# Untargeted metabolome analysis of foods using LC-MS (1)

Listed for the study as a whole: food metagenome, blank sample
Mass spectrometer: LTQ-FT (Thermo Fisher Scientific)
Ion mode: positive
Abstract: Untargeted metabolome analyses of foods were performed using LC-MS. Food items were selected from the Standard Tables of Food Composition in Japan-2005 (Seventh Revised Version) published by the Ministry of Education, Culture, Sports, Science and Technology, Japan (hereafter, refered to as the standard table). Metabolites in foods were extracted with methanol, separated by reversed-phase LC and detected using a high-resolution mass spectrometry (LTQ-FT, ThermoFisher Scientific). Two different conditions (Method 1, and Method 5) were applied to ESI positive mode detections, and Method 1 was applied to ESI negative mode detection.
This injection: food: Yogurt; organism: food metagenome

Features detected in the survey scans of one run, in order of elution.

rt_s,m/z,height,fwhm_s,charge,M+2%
3252,1348.374,1.3e6,19,-,-
3252,1011.307,4.4e5,22,1,-
3252,1354.077,4.2e5,30,-,-
3255,1347.783,1.3e6,24,-,-
3255,1353.750,5.8e5,22,-,-
3255,1011.057,3.9e5,22,2,-
3255,1020.531,3.6e5,22,-,-
3288,1336.410,9.8e5,22,-,-
3288,1002.561,9.8e5,22,1,-
3288,1002.311,8.2e5,22,2,-
3288,1336.109,8.1e5,22,-,-
3288,1336.723,8.1e5,22,-,-
3288,1003.062,5.0e5,22,1,-
3288,1002.061,3.5e5,22,-,-
3290,1337.038,4.6e5,26,-,-
4329,404.206,3.4e5,27,1,-
4388,253.085,9.1e6,28,1,2
4388,505.163,1.8e6,23,1,8
6073,280.263,5.4e5,18,1,-
6300,282.279,1.3e6,15,1,-
